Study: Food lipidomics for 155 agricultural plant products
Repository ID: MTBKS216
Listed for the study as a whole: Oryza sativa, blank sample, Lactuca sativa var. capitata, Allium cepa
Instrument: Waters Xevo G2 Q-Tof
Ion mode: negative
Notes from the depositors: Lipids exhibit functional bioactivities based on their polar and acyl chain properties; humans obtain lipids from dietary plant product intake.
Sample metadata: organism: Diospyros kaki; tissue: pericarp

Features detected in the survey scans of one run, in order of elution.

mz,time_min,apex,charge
144.879,5.61,2.9e2,-
124.053,5.61,1.8e2,-
616.479,5.62,4.6e2,-
137.008,5.62,3.4e2,-
320.725,5.62,2.7e2,-
299.203,5.62,2.6e2,-
673.469,5.62,1.2e2,-
638.607,5.64,2.1e2,-
134.898,5.64,1.4e2,-
654.578,5.64,2.6e2,-
148.053,5.64,1.7e2,-
672.468,5.64,1.4e2,-
142.882,5.65,4.4e2,-
324.714,5.65,1.9e2,-
884.678,5.66,1.7e2,-
225.799,5.66,9.9e1,-
875.642,5.66,2.5e2,-
221.848,5.66,1.7e2,-
671.463,5.67,4.8e2,-
769.427,5.67,1.5e2,-
109.041,5.68,5.1e2,-
195.812,5.68,4.3e2,-
898.647,5.68,3.4e2,-
123.057,5.68,2.4e2,-
144.923,5.68,1.9e2,-
686.580,5.68,1.5e2,-
1056.727,5.68,1.0e2,-
601.451,5.68,5.1e2,-
717.601,5.68,4.2e2,-
136.054,5.68,2.6e2,-
696.615,5.68,4.8e2,-
718.595,5.68,3.7e2,-
899.635,5.69,5.0e2,-
1030.725,5.69,3.4e2,-
602.450,5.69,3.3e2,-
693.454,5.69,1.5e2,-
681.618,5.70,2.8e2,-
1055.721,5.70,4.6e2,-
109.043,5.70,4.5e2,-
1138.718,5.70,1.0e2,-
810.599,5.71,4.8e2,-
1019.692,5.71,2.2e2,-
485.282,5.71,1.4e2,-
319.227,5.71,1.2e2,-
121.043,5.71,1.1e2,-
696.469,5.71,3.8e2,-
148.052,5.71,2.2e2,-
976.746,5.72,2.2e2,-
320.724,5.72,3.0e2,-
699.495,5.72,2.4e2,-
906.700,5.73,3.1e2,-
910.676,5.73,1.1e2,-
134.038,5.73,1.1e2,-
686.586,5.73,4.0e2,-
692.576,5.73,4.0e2,-
670.454,5.73,2.7e2,-
137.009,5.73,2.0e2,-
697.483,5.74,4.7e2,-
144.883,5.74,4.7e2,-
199.805,5.74,2.9e2,-
977.760,5.74,2.3e2,-
144.925,5.74,2.8e2,-
699.509,5.74,2.2e2,-
586.257,5.75,2.6e2,-
157.934,5.75,2.5e2,-
1002.758,5.75,2.4e2,1
1081.767,5.75,1.9e2,-
144.878,5.76,2.8e2,-
571.358,5.76,1.9e2,-
698.486,5.76,1.4e2,-
1021.698,5.76,1.1e2,-
969.669,5.77,2.4e2,-
521.488,5.77,1.3e2,-
160.839,5.77,1.2e2,-
671.473,5.78,3.2e2,-
813.636,5.78,1.0e2,-
1030.717,5.78,4.3e2,-
299.199,5.78,3.2e2,-
142.883,5.78,2.4e2,-
133.014,5.79,1.8e2,-
1073.728,5.81,3.6e2,-
221.844,5.81,2.8e2,-
225.800,5.81,1.6e2,-
609.456,5.82,3.3e2,-
146.968,5.82,2.6e2,-
485.281,5.82,1.4e2,-
870.655,5.82,1.2e2,-
122.035,5.82,3.2e2,-
917.697,5.82,3.1e2,-
1074.749,5.82,1.7e2,-
695.469,5.83,4.3e2,-
261.894,5.83,1.6e2,-
847.620,5.83,2.8e2,-
121.043,5.84,2.0e2,-
324.715,5.84,1.8e2,-
859.668,5.84,1.8e2,-
874.625,5.84,2.5e2,-
160.845,5.84,2.3e2,-
707.440,5.84,1.5e2,-
1031.734,5.84,1.3e2,-
608.460,5.84,4.0e2,-
881.651,5.84,3.6e2,-
142.882,5.84,3.6e2,-
812.612,5.84,3.0e2,-
195.816,5.84,2.5e2,-
693.452,5.84,1.5e2,-
101.935,5.85,2.8e2,-
670.452,5.85,2.2e2,-
137.009,5.85,1.9e2,-
160.891,5.86,1.7e2,-
696.457,5.86,4.0e2,-
745.636,5.86,4.0e2,-
693.442,5.86,3.8e2,-
671.470,5.86,3.6e2,-
322.719,5.87,4.0e2,-
629.483,5.87,2.6e2,-
843.621,5.87,3.0e2,-
299.207,5.87,2.9e2,-
874.650,5.87,1.4e2,-
842.617,5.87,2.9e2,-
691.432,5.87,2.6e2,-
182.845,5.87,1.6e2,-
729.671,5.87,1.5e2,-
146.879,5.88,4.1e2,-
671.460,5.88,2.9e2,-
1057.740,5.88,2.0e2,-
699.486,5.88,1.4e2,-
221.846,5.89,4.8e2,-
696.473,5.89,2.5e2,-
884.672,5.89,1.0e2,-
719.609,5.89,1.2e2,-
901.718,5.89,1.2e2,-
300.205,5.89,1.2e2,-
199.809,5.89,2.9e2,-
720.623,5.89,1.6e2,-
1020.712,5.90,3.6e2,-
130.040,5.90,2.1e2,-
1020.695,5.90,3.9e2,1
320.716,5.90,2.8e2,-
134.035,5.90,2.5e2,-
120.056,5.91,1.4e2,-
1046.720,5.91,4.6e2,1
423.421,5.91,3.1e2,-
1059.739,5.92,1.8e2,-
843.620,5.92,1.2e2,-
102.938,5.92,1.2e2,-
134.895,5.92,2.2e2,-
221.841,5.93,3.8e2,-
801.626,5.93,3.6e2,-
697.476,5.93,4.1e2,-
800.628,5.93,2.8e2,-
900.668,5.93,2.4e2,1
854.611,5.93,2.0e2,-
136.049,5.93,1.5e2,-
757.630,5.94,3.9e2,-
527.451,5.94,3.8e2,-
159.976,5.94,2.6e2,-
854.622,5.94,2.5e2,-
701.606,5.94,2.2e2,-
873.643,5.94,3.3e2,-
694.631,5.94,2.1e2,-
691.427,5.94,1.7e2,-
130.042,5.94,1.4e2,-
122.036,5.94,1.4e2,-
320.722,5.95,2.4e2,-
1081.746,5.95,2.1e2,-
731.617,5.95,2.0e2,-
107.023,5.95,1.8e2,-
201.956,5.95,1.2e2,-
137.036,5.95,1.0e2,-
1046.721,5.95,3.8e2,-
824.617,5.95,3.4e2,-
162.838,5.95,2.2e2,-
749.663,5.95,1.3e2,-
873.704,5.95,1.1e2,-
700.605,5.95,5.1e2,-
671.471,5.95,5.1e2,-
102.931,5.95,1.5e2,-
144.923,5.95,1.4e2,-
261.895,5.95,1.1e2,-
824.606,5.96,2.2e2,-
1019.692,5.96,1.8e2,-
692.454,5.96,1.2e2,-
874.646,5.96,5.1e2,1
299.200,5.96,4.1e2,-
700.489,5.96,1.5e2,-
120.056,5.97,2.1e2,-
134.039,5.97,1.8e2,-
148.051,5.97,1.2e2,-
133.013,5.97,1.8e2,-
761.481,5.97,2.5e2,-
136.050,5.97,1.7e2,-
221.844,5.98,3.4e2,-
199.808,5.98,2.8e2,-
159.982,5.98,2.4e2,-
697.488,5.98,2.1e2,-
142.884,5.98,3.8e2,-
543.477,5.98,1.8e2,-
664.479,5.99,5.2e2,-
148.054,5.99,2.1e2,-
116.929,6.00,2.2e2,-
673.481,6.00,1.4e2,-
199.805,6.01,4.5e2,-
521.499,6.01,4.5e2,-
930.726,6.01,3.9e2,-
839.630,6.01,1.3e2,-
769.445,6.01,9.9e1,-
133.019,6.02,1.2e2,-
1055.742,6.02,4.3e2,-
629.483,6.02,2.5e2,-
162.837,6.02,1.4e2,-
221.838,6.03,2.2e2,-
245.953,6.03,1.5e2,-
849.621,6.03,1.4e2,-
826.640,6.03,3.5e2,-
320.717,6.03,2.8e2,-
257.824,6.04,3.1e2,-
1087.757,6.04,1.6e2,-
890.632,6.04,1.0e2,-
199.809,6.04,4.4e2,-
670.459,6.04,3.3e2,-
691.442,6.04,2.2e2,-
696.471,6.04,2.7e2,-
133.018,6.04,2.1e2,-
838.636,6.04,1.3e2,-
142.880,6.05,1.7e2,-
585.484,6.05,3.8e2,-
101.936,6.05,2.2e2,-
1081.785,6.05,2.1e2,-
630.483,6.05,1.5e2,-
130.043,6.05,1.1e2,-
722.310,6.06,1.8e2,-
438.435,6.07,2.6e2,-
1081.755,6.07,1.1e2,-
299.198,6.08,2.8e2,-
182.838,6.08,1.8e2,-
423.425,6.08,1.5e2,-
1119.950,6.08,1.3e2,-
597.458,6.09,2.9e2,-
645.459,6.09,2.8e2,-
741.321,6.09,1.7e2,-
122.039,6.09,1.7e2,-
815.634,6.09,1.4e2,-
814.641,6.09,1.4e2,-
667.502,6.09,1.1e2,-
200.862,6.10,4.9e2,-
643.502,6.10,4.6e2,-
595.450,6.10,3.8e2,-
159.981,6.10,3.5e2,-
720.324,6.11,2.4e2,-
134.896,6.11,2.0e2,-
699.497,6.11,1.5e2,-
142.888,6.11,1.1e2,-
144.924,6.12,3.3e2,-
793.429,6.12,1.5e2,-
696.486,6.13,3.7e2,-
1057.780,6.13,2.3e2,-
133.011,6.13,1.5e2,-
101.935,6.14,2.2e2,-
897.691,6.14,2.0e2,-
884.682,6.15,3.5e2,1
407.436,6.15,1.9e2,-
324.717,6.15,1.8e2,-
712.662,6.15,1.4e2,-
322.716,6.15,3.6e2,-
896.779,6.15,2.8e2,-
219.843,6.15,2.1e2,-
195.810,6.16,3.9e2,-
741.631,6.16,3.2e2,1
851.643,6.17,4.8e2,-
1004.755,6.17,3.7e2,1
671.472,6.17,2.8e2,-
720.456,6.17,2.3e2,-
900.662,6.17,2.1e2,-
159.975,6.17,3.0e2,-
1031.748,6.17,3.0e2,-
137.006,6.17,1.3e2,-
724.653,6.18,3.9e2,-
771.647,6.18,1.8e2,-
200.859,6.18,1.7e2,-
708.643,6.18,1.7e2,-
839.623,6.18,1.1e2,-
1057.751,6.18,1.3e2,-
629.475,6.18,4.4e2,-
142.882,6.18,2.4e2,-
146.965,6.18,1.5e2,-
1004.741,6.19,4.7e2,1
744.639,6.19,1.5e2,-
898.672,6.19,1.1e2,-
695.464,6.19,4.0e2,-
862.683,6.20,4.0e2,-
1031.771,6.20,2.5e2,-
221.845,6.20,3.5e2,-
741.659,6.20,2.4e2,-
322.718,6.20,3.9e2,-
764.624,6.20,2.6e2,-
144.879,6.20,2.2e2,-
1032.747,6.20,2.0e2,-
182.840,6.20,1.3e2,-
200.859,6.21,2.9e2,-
762.588,6.21,3.6e2,-
694.590,6.21,1.6e2,-
300.201,6.22,2.4e2,-
136.049,6.22,1.5e2,-
1058.760,6.22,1.1e2,-
1030.769,6.22,5.1e2,-
320.715,6.22,2.7e2,-
137.012,6.22,2.3e2,-
761.585,6.22,2.1e2,-
615.501,6.23,3.8e2,-
693.589,6.23,3.4e2,-
101.933,6.23,4.2e2,-
199.807,6.23,2.9e2,-
852.635,6.23,1.6e2,-
243.903,6.23,1.2e2,-
144.883,6.23,2.6e2,-
696.478,6.24,2.0e2,-
878.650,6.25,3.5e2,-
142.883,6.25,3.2e2,-
185.051,6.25,1.0e2,-
888.685,6.26,3.2e2,-
146.880,6.26,1.2e2,-
221.846,6.26,3.1e2,-
1442.906,6.26,1.3e2,-
1051.754,6.26,1.1e2,-
672.468,6.27,2.8e2,-
130.042,6.28,1.3e2,-
693.450,6.28,1.1e2,-
219.847,6.28,3.3e2,-
699.503,6.28,2.9e2,-
137.036,6.28,1.8e2,-
558.433,6.29,1.2e2,-
157.050,6.29,1.1e2,-
320.720,6.29,2.8e2,-
134.895,6.29,2.4e2,-
1056.793,6.29,2.4e2,-
178.864,6.29,1.9e2,-
121.043,6.29,1.4e2,-
106.040,6.29,4.0e2,-
219.850,6.30,3.9e2,-
199.807,6.31,4.4e2,-
322.712,6.32,2.1e2,-
887.669,6.32,2.1e2,-
697.468,6.34,3.0e2,-
113.001,6.34,1.1e2,-
612.294,6.35,3.1e2,-
320.721,6.35,2.9e2,-
1060.769,6.35,1.9e2,-
1049.723,6.35,1.4e2,-
162.840,6.36,2.0e2,-
221.841,6.36,3.2e2,-
159.978,6.36,2.1e2,-
533.420,6.36,1.4e2,-
102.932,6.36,1.3e2,-
574.490,6.37,3.0e2,-
134.898,6.37,2.6e2,-
142.883,6.37,1.7e2,-
1005.764,6.38,3.7e2,-
829.647,6.38,2.9e2,-
896.675,6.38,2.6e2,-
828.660,6.38,4.3e2,-
243.905,6.38,1.8e2,-
696.462,6.38,3.1e2,-
1050.741,6.38,1.8e2,-
123.057,6.39,4.6e2,-
124.049,6.39,1.7e2,-
669.448,6.39,4.6e2,1
672.473,6.39,1.7e2,-
700.496,6.39,1.2e2,-
144.925,6.39,1.2e2,-
200.854,6.40,2.2e2,-
183.069,6.40,1.3e2,-
120.056,6.40,1.2e2,-
699.498,6.40,2.2e2,-
146.970,6.40,2.0e2,-
134.896,6.41,3.4e2,-
243.953,6.41,1.9e2,-
148.052,6.41,1.7e2,-
1006.762,6.42,3.6e2,-
671.473,6.42,3.1e2,-
873.682,6.42,2.5e2,-
138.020,6.42,1.4e2,-
199.801,6.43,1.8e2,-
485.281,6.43,1.3e2,-
195.809,6.43,4.5e2,-
669.456,6.43,4.3e2,-
142.880,6.43,2.9e2,-
728.621,6.43,2.7e2,-
180.857,6.43,1.6e2,-
738.662,6.43,4.3e2,-
144.879,6.43,2.6e2,-
286.757,6.43,2.2e2,-
200.859,6.44,3.3e2,-
127.053,6.44,3.0e2,-
556.483,6.44,2.6e2,-
432.628,6.44,1.0e2,-
322.716,6.44,2.9e2,-
555.478,6.45,3.3e2,-
101.936,6.45,2.5e2,-
243.899,6.45,2.4e2,-
